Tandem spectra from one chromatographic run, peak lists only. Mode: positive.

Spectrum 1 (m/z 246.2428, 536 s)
strong (>30%): 84.9604 88.0763 158.9289 246.2453
medium (5-30%): 71.9397 73.0169 164.1701 176.9396

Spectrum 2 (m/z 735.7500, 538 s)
strong (>30%): 166.8678 707.7603
medium (5-30%): 122.9376 200.8950 247.0701 445.3349 588.6583 617.1349 638.0184 657.5916

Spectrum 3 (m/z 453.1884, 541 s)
strong (>30%): 453.1886
medium (5-30%): 123.1177 145.0504 202.1094
weak (<5%): 66.9957 77.9495 80.9079 84.0815 186.8253 392.1092

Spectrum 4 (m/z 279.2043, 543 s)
strong (>30%): 84.9605 149.0236
medium (5-30%): 117.0705 158.9290 176.9394 186.9239 219.0570
weak (<5%): 80.9485 108.9214 279.2057

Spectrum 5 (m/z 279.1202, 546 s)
strong (>30%): 149.0234 219.0570
medium (5-30%): 80.9484 176.9397 204.9348
weak (<5%): 78.9412 88.0020 179.0337 220.0623 232.9289

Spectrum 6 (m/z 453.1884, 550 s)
strong (>30%): 453.1891
medium (5-30%): 202.1086
weak (<5%): 95.0075 123.1176 278.0067

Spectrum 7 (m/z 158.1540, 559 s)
strong (>30%): 84.9605
medium (5-30%): 102.0923 102.9706
weak (<5%): 92.9502 158.1553

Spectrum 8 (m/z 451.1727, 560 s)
strong (>30%): 451.1732
weak (<5%): 110.9606 191.9696 345.1181 439.8089

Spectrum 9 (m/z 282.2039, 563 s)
strong (>30%): 134.0967 250.1801
medium (5-30%): 96.9599 130.0849 189.0259 211.1375

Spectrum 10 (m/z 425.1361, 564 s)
strong (>30%): 90.9769 220.9348
medium (5-30%): 51.9716 60.0197 114.9397 145.0506 152.1128 202.1091 319.3059 335.7643

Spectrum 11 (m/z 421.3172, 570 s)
strong (>30%): 376.2598
medium (5-30%): 377.2667
weak (<5%): 90.9773 186.8462 302.1885 338.9315 358.2517 367.8350 374.2749 392.2879

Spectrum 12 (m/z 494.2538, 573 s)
strong (>30%): 80.0502 119.0858 437.1927
medium (5-30%): 108.9942 135.0816 145.0670 149.1594 253.3028 256.8867 296.8987

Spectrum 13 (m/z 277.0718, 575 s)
strong (>30%): 179.1068 235.1695
weak (<5%): 55.0339 64.0358 66.0636 147.0451 219.1395

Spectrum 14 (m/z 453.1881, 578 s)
strong (>30%): 453.1899
medium (5-30%): 135.0814
weak (<5%): 105.1243 110.1141 119.0950 157.0387 223.0447 310.0372 385.8560

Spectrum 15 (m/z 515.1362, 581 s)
strong (>30%): 119.0857 207.0105 225.0210 249.0210 251.0367 261.0212
medium (5-30%): 144.9585 200.9846 263.0367 291.0317

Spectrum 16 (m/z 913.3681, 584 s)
strong (>30%): 185.0123 259.0643 453.1589 471.1695 499.1644
medium (5-30%): 143.0018 233.0488 251.0595 277.0749 365.0911

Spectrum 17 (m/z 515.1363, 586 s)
strong (>30%): 119.0858 207.0105 225.0211 249.0211 251.0368 261.0211 263.0367
medium (5-30%): 200.9846 291.0315 335.0580

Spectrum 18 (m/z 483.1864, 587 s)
strong (>30%): 119.0858 215.0403
medium (5-30%): 129.0044 147.0152 157.0359 169.0348 171.0141 187.0469 233.0504 349.1134

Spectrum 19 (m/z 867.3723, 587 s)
strong (>30%): 453.1663
medium (5-30%): 437.1970
weak (<5%): 132.9819 152.9367 299.8664 402.9474 454.1754 475.7578 579.0448 773.3739

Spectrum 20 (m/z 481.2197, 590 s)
strong (>30%): 481.2201
weak (<5%): 50.9904 89.9890 90.9772 103.8887 106.0659 132.0452 337.7849 347.1485 384.4173

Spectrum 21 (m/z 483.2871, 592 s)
strong (>30%): 119.0866 215.0403
medium (5-30%): 80.9484 129.0042 147.0148 157.0350 220.9362 233.0522 273.0985 349.1166

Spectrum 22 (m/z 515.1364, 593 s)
strong (>30%): 207.0121 225.0226 442.2152
medium (5-30%): 114.0680 119.0862 144.9598 249.0220 261.0224 291.0334 486.9055

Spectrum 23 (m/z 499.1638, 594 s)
strong (>30%): 90.9770 98.9757 124.9921 143.0018 158.9644 161.0135 185.0123 251.0592 259.0667 277.0769

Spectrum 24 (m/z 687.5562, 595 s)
strong (>30%): 297.2104 386.2583
medium (5-30%): 315.2213 340.2526 358.2630 387.2614
weak (<5%): 298.2139 311.2260

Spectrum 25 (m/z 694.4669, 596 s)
strong (>30%): 284.2950
medium (5-30%): 95.0864 109.1022 254.2847 266.2845 285.2987 302.3056
weak (<5%): 81.0707 240.2704 284.2701

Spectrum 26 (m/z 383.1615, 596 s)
strong (>30%): 142.0390 155.0480 245.0943
medium (5-30%): 80.9485 93.8568 143.0477 155.0417 202.1092 212.8737 351.1383

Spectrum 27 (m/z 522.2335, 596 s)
strong (>30%): 90.9774 324.2874 408.2402
medium (5-30%): 409.2463 426.2414 430.2255
weak (<5%): 79.1134 124.9528 325.2932 494.2269

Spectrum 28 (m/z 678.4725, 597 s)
strong (>30%): 284.2950
medium (5-30%): 172.9747 254.2868 266.2864 297.2118 302.3050
weak (<5%): 95.0863 109.1019 285.3007 342.0125

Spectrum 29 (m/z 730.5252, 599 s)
strong (>30%): 284.2951
medium (5-30%): 95.0864 119.0866 254.2863 266.2865 302.3056
weak (<5%): 81.0705 109.1020 285.3003 323.1614

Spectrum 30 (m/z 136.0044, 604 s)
strong (>30%): 84.9605 88.9914 107.0019
medium (5-30%): 91.0551
weak (<5%): 59.0376 85.9639 102.9710 107.0863 109.0655 121.0175

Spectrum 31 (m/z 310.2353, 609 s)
strong (>30%): 84.9603 109.0007 119.9433 176.9138 237.0232

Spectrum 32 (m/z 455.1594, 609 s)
strong (>30%): 455.1606
medium (5-30%): 119.0866 263.1302
weak (<5%): 71.9624 101.1063 129.0556 135.0813 211.1910 326.7816 419.1838

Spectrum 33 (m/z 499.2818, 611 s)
strong (>30%): 90.9769 158.9642 220.0496
medium (5-30%): 98.9762 143.0025 185.0131 225.0443 226.9524 285.2212 453.2631

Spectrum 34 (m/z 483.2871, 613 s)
strong (>30%): 90.9775 220.9367 483.2900
medium (5-30%): 74.9174 184.9400 278.3496 285.8560 340.3216 375.9562 436.9590

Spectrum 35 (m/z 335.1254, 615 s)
strong (>30%): 78.0376 90.9773 106.8827 128.1372 190.1634 257.0923
medium (5-30%): 63.9604

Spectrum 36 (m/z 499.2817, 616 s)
strong (>30%): 90.9769 158.9643
medium (5-30%): 68.0869 220.0510 226.9537 301.1429 499.2825
weak (<5%): 139.8926 348.9742 382.1056

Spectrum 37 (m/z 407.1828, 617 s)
strong (>30%): 407.1834
medium (5-30%): 52.9414 84.0814 85.0508 107.1386 202.1086 373.8790

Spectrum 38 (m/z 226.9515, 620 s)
strong (>30%): 90.9775
medium (5-30%): 105.0337 106.0378
weak (<5%): 69.0217 92.0955 176.0680 176.7848

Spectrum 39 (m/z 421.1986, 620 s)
strong (>30%): 421.1988
medium (5-30%): 90.9775 102.0921 283.2634 340.3207
weak (<5%): 80.9485 158.9655 394.3020

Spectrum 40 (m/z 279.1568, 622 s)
strong (>30%): 149.0235
medium (5-30%): 80.9486 84.9605 158.9279 176.9398 201.0480 204.9347 219.0571 232.9302
weak (<5%): 186.9238

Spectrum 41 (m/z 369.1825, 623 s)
strong (>30%): 90.9773 200.2388
medium (5-30%): 105.0341 123.1182 201.2422 202.1085 247.3134 271.9280

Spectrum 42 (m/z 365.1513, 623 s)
strong (>30%): 90.9775
medium (5-30%): 112.0334 145.0505 227.0310 265.1378 300.9030

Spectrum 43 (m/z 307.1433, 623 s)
strong (>30%): 90.9773
medium (5-30%): 138.8408 146.9132 148.1628 230.0895 289.8019

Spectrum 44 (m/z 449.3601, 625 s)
strong (>30%): 90.9774 309.2061 449.3615
medium (5-30%): 59.8916 84.0814 122.9582 124.1582 176.9074 291.3063 402.9556

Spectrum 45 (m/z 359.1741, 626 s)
strong (>30%): 257.1426 275.1532
medium (5-30%): 149.0121 239.1318 271.1583 289.1689
weak (<5%): 131.0019 258.1459 276.1567 303.1846

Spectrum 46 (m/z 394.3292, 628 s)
strong (>30%): 123.1176 134.0141 202.1079 300.1577 309.1244 322.2559 394.3274
medium (5-30%): 187.1952 236.7532 265.2131

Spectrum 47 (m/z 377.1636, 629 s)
strong (>30%): 84.9605 293.1425 295.1583 307.1583 349.1687 377.1638
medium (5-30%): 232.9300 277.1501 311.1539 325.1689

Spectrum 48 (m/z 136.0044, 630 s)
strong (>30%): 84.9599 88.9913 107.0018
medium (5-30%): 91.0545 102.9710
weak (<5%): 89.9630 103.0073 109.0113 121.0174 125.0120

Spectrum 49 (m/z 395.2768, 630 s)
strong (>30%): 395.2773
weak (<5%): 81.0702 134.0974 202.1078 381.8359

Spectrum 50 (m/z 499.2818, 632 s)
strong (>30%): 90.9769 158.9642 345.1461
medium (5-30%): 119.0865 226.9534 263.0692 346.1511 481.2754 499.2854
weak (<5%): 430.4491

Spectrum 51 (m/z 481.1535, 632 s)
strong (>30%): 119.0858 435.2486
medium (5-30%): 84.9604 90.9774 110.9763 237.0446 239.0609 251.0612 335.0826 347.0831

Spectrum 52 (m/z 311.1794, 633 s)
strong (>30%): 91.0551 105.0701
medium (5-30%): 167.0868 193.1029 205.1017 219.1190
weak (<5%): 106.0739 115.0550 178.0786 225.0445

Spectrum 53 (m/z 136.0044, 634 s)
strong (>30%): 84.9605 88.9909 107.0018
medium (5-30%): 89.9631 91.0551 102.9711 121.0175
weak (<5%): 103.0070 107.0502 125.0123

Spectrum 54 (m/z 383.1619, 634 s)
strong (>30%): 84.0816 90.9773 102.0923 119.0865 123.1177 145.0502 202.1087 288.3084 315.1949 339.1422

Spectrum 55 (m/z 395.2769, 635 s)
strong (>30%): 395.2773
weak (<5%): 68.9880 100.1017 104.1036 134.0972 193.1026 351.8301 377.2699

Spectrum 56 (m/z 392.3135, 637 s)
strong (>30%): 392.3134
medium (5-30%): 149.0246
weak (<5%): 118.1241 125.8345 129.0834 135.1178 213.0533 236.1636 248.8381 250.1799

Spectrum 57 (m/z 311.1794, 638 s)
strong (>30%): 91.0551 105.0701
medium (5-30%): 129.0711 167.0869 193.1028 205.1018 225.0450
weak (<5%): 106.0741 115.0551 219.1178

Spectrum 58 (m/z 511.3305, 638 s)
strong (>30%): 203.0228 343.1792 409.1780 411.1955 429.2060 432.2508 433.2535 447.2143 450.2617 451.2636

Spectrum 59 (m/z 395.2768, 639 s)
strong (>30%): 395.2772
weak (<5%): 63.9845 93.1131 118.0105 155.8809 161.9051 216.9712 225.0242 261.2214 388.9357

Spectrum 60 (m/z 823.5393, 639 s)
strong (>30%): 431.2474 449.2579
medium (5-30%): 413.2367 432.2507 450.2614 463.2737 467.2685 823.5404
weak (<5%): 357.2789 395.2261

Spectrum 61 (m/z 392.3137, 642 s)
strong (>30%): 392.3134
medium (5-30%): 72.0189 88.8868 115.0028 149.0244 202.1089
weak (<5%): 197.2538 209.2481

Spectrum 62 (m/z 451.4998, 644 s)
strong (>30%): 451.4990
medium (5-30%): 102.0922 311.2945 312.2978 368.3527 369.3559
weak (<5%): 84.0814 240.2693 310.2100 449.4874

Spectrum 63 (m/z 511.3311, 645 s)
strong (>30%): 185.0123 203.0229 343.1793
medium (5-30%): 90.9769 217.0387 221.0333 325.1691 344.1829 357.1951 361.1900

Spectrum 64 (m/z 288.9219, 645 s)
strong (>30%): 90.9775
medium (5-30%): 278.1889 279.1854
weak (<5%): 54.0474 189.0071 251.8646 260.1778 267.9856

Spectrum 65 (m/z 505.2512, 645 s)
strong (>30%): 437.2641
medium (5-30%): 90.9772 437.1935 438.2708
weak (<5%): 92.9467 130.1682 202.8174 256.2655 266.7738 486.8615

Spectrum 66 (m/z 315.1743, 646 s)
strong (>30%): 91.0551 117.0701
weak (<5%): 118.0743

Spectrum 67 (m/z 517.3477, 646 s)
strong (>30%): 273.1440 449.3605
medium (5-30%): 309.2036 450.3638
weak (<5%): 90.9774 449.3269

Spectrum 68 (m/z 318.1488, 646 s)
strong (>30%): 127.9921 257.1426 258.1464 275.1534
medium (5-30%): 142.0086 159.9819 173.9977 188.0130 259.1761 277.1862

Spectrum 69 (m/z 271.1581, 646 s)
strong (>30%): 257.1427
medium (5-30%): 239.1335 271.1605
weak (<5%): 73.0419 82.0990 87.8807 92.9866 104.9728 199.1016 209.1353

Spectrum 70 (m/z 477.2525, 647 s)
strong (>30%): 79.0130 90.9774 107.0498 278.0507 302.1459 326.6836 449.2610

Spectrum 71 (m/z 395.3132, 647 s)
strong (>30%): 395.3169
medium (5-30%): 52.9926 53.0235 90.9774 94.9877 119.1456 139.0992 222.7822 267.9122

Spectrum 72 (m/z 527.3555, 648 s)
strong (>30%): 218.9952 251.1620 283.1877
medium (5-30%): 143.8191 156.9960 215.0419 233.0523 246.9917 265.1794 350.8199

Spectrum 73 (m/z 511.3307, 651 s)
strong (>30%): 185.0121 203.0229 343.1797
medium (5-30%): 90.9775 217.0397 220.9362 221.0334 325.1679 361.1927
weak (<5%): 344.1822

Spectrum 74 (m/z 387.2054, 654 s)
strong (>30%): 285.1739
medium (5-30%): 267.1659 299.1909 303.1846
weak (<5%): 64.8884 104.1185 122.0983 286.1796 365.1410

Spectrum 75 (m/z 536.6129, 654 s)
strong (>30%): 536.6135
weak (<5%): 77.9934 168.1974 209.1844 247.8884 267.7716 405.7371 525.7726

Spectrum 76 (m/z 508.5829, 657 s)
strong (>30%): 508.5822
weak (<5%): 90.9775 155.0691 256.3025 284.3333 422.2242

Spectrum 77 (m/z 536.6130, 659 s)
strong (>30%): 536.6133
weak (<5%): 142.1350 149.9948 213.7885 241.2609 256.2651 342.8654 349.9504 505.3166

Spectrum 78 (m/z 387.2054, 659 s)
strong (>30%): 285.1741
medium (5-30%): 267.1634 286.1774 299.1896 303.1846
weak (<5%): 112.9912 131.0018 149.0124 304.1882 317.2006

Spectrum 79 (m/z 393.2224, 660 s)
strong (>30%): 90.9769
medium (5-30%): 273.1811 325.2346
weak (<5%): 51.9721 274.7145 290.1715 302.3779

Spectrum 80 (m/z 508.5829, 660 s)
strong (>30%): 508.5820
weak (<5%): 422.2260

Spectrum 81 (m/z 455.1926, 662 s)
strong (>30%): 198.9907
medium (5-30%): 53.0095 66.9881 116.9491 144.1414 202.1088 205.0540 423.1530

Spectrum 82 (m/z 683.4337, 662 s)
strong (>30%): 683.4349
weak (<5%): 75.9366 159.1442 180.9494 252.7906 378.3152 470.6508 566.2850 593.8442 597.3289

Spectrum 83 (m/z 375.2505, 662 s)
strong (>30%): 375.2496
medium (5-30%): 69.9250 90.9775 112.8882 136.1061 138.8186 142.1257 164.0331 180.8005 236.2298

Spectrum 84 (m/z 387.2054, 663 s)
strong (>30%): 285.1740 303.1845
medium (5-30%): 149.0124 267.1633 286.1771 299.1895 317.2003 323.2259 341.2367 355.2524

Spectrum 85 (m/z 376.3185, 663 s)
strong (>30%): 376.3191
weak (<5%): 63.9712 109.1143 145.0363 155.9602 323.8620

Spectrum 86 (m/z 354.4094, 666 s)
strong (>30%): 341.2367 354.4099
medium (5-30%): 323.2261
weak (<5%): 85.1012

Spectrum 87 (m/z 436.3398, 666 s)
strong (>30%): 237.1276
medium (5-30%): 91.0550
weak (<5%): 94.0272 105.0706 150.0900 164.1059 192.1379 206.1525 212.0523 278.2108

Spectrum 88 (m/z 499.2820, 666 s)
strong (>30%): 345.1464
medium (5-30%): 237.1291 263.0681 346.1522
weak (<5%): 79.9663 97.9909 158.9649 481.2748 481.8346 499.2850

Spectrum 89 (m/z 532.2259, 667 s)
strong (>30%): 358.3083
medium (5-30%): 55.0725 67.9710 94.8784 95.0861 141.1460 275.1260 360.3263 376.3206

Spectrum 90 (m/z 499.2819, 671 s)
strong (>30%): 345.1466
medium (5-30%): 90.9769 158.9642 263.0681 346.1532 481.2744
weak (<5%): 68.0022 226.9527 413.2102 499.2835

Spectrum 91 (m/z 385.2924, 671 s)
strong (>30%): 217.0386 385.2928
medium (5-30%): 199.0281 235.0492
weak (<5%): 95.0863 185.0135 203.0241 218.0425 231.0560 361.2818

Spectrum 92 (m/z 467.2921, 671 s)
strong (>30%): 467.2923
weak (<5%): 70.0641 74.0568 89.0604 123.0136 133.8788 188.8305 229.1275 237.1380 259.8108

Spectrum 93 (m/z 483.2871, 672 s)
strong (>30%): 90.9775 220.9361 483.2875
medium (5-30%): 80.9485 125.9627 218.8874 225.2267 283.2674

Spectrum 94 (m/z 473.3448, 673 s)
strong (>30%): 473.3453
medium (5-30%): 305.1302 361.1930
weak (<5%): 249.0676 343.1316 362.1966

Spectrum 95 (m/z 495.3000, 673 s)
strong (>30%): 495.3004
medium (5-30%): 89.0600
weak (<5%): 55.0331 90.9776 220.9371

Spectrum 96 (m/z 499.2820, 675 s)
strong (>30%): 90.9769 158.9643 345.1463
medium (5-30%): 220.0518 226.9532 238.0459 263.0693 413.2111 485.0884 499.2859

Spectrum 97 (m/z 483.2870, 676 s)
strong (>30%): 483.2875
medium (5-30%): 90.9775
weak (<5%): 214.7946 220.9357 221.0586 282.8195 285.2201 288.9236 325.8240 374.3378

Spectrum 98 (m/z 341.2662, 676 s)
strong (>30%): 88.0765 341.2667
medium (5-30%): 85.1020 90.9773 102.0887 102.0923
weak (<5%): 80.9484 134.8817 156.8569 221.9558

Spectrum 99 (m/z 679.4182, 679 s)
strong (>30%): 679.4188
medium (5-30%): 90.9773 343.1332
weak (<5%): 190.2451 190.7916 395.7298 521.9084 643.6959

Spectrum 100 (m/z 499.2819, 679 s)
strong (>30%): 90.9769 158.9643 237.1278
medium (5-30%): 222.0150 226.9532 302.2887 485.0868 499.2859
weak (<5%): 136.9910 233.1519

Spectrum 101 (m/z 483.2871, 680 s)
strong (>30%): 237.1275 483.2873
medium (5-30%): 220.9349 238.1312
weak (<5%): 80.9481 90.9767 91.0543 161.8127 202.1076 343.1312

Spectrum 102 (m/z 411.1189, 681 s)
strong (>30%): 343.1315
medium (5-30%): 344.1371
weak (<5%): 82.9455 104.0496 123.9413 186.9412 300.3150 373.1378 387.4752 388.0523

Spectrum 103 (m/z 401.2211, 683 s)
strong (>30%): 299.1896 373.1360 391.1466
medium (5-30%): 85.0651 281.1789 317.2007 343.1313 355.1251 374.1396 387.1517

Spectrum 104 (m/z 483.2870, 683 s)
strong (>30%): 237.1275 483.2881
medium (5-30%): 89.0603 90.9774 220.9363 238.1322 343.1339
weak (<5%): 74.0035 91.0550 115.8974

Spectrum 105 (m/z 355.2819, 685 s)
strong (>30%): 355.2821
weak (<5%): 79.0550 85.1019 119.8637 173.0794 245.1866 323.2283

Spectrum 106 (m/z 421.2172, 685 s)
strong (>30%): 89.0605 133.0871 156.0548
medium (5-30%): 80.9485 90.9772 184.0907 376.2907 394.2998 421.2214
weak (<5%): 381.2863

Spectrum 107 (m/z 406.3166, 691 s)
strong (>30%): 378.3223 396.3328
medium (5-30%): 376.3058 379.3261 397.3360 406.3210
weak (<5%): 332.8277 340.6960 360.3139 388.3092

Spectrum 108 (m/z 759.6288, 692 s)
strong (>30%): 376.2891 394.2997 422.2946
medium (5-30%): 395.3028
weak (<5%): 377.2922 408.3151 412.3105 423.2977

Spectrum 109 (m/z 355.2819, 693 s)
strong (>30%): 355.2822
weak (<5%): 50.9329 81.0704 88.0130 90.9774 95.0862 97.1019 149.0134 160.0079 161.8792

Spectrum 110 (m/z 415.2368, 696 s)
strong (>30%): 313.2054
medium (5-30%): 295.1947 314.2087 327.2210 331.2159
weak (<5%): 112.9903 131.0018 149.0122 296.1980 345.2319

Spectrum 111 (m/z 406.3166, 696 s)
strong (>30%): 378.3219 396.3327
medium (5-30%): 360.3153 376.3099 379.3241 397.3383
weak (<5%): 363.8903 388.3080 399.9756 406.3193

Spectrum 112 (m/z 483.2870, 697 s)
strong (>30%): 198.9893 220.9365 483.2875
medium (5-30%): 90.9774 166.9641 235.1852 276.2039 339.9978 363.4432 391.2138

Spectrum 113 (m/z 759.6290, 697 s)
strong (>30%): 376.2890 394.2997 422.2945
medium (5-30%): 395.3035 423.2987
weak (<5%): 377.2929 408.3153

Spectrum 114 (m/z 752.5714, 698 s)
strong (>30%): 313.2053
medium (5-30%): 295.1942 314.2112 327.2211 331.2158 369.2316 376.2922 394.2999 422.2982
weak (<5%): 415.2404

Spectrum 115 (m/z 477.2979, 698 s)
strong (>30%): 105.0709 107.0501
medium (5-30%): 80.9485 81.0705 90.9773 95.0863 131.0865 147.0808 247.1111 421.2385

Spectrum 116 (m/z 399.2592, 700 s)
strong (>30%): 161.0297
medium (5-30%): 133.0356
weak (<5%): 75.0566 80.9485 123.0042 162.0324 179.0413 192.2142 206.9474 339.2222

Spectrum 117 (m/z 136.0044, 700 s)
strong (>30%): 84.9605 88.9914 107.0011
medium (5-30%): 91.0551 102.9710 121.0176
weak (<5%): 78.9321 109.0114 125.0122

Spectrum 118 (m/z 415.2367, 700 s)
strong (>30%): 313.2053
medium (5-30%): 119.0858 295.1946 314.2081 327.2205 331.2159 387.1512
weak (<5%): 95.0863 131.0027 405.1620

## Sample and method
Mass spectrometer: Thermo Fusion
Material: metabolite standards
Run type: standard
Project: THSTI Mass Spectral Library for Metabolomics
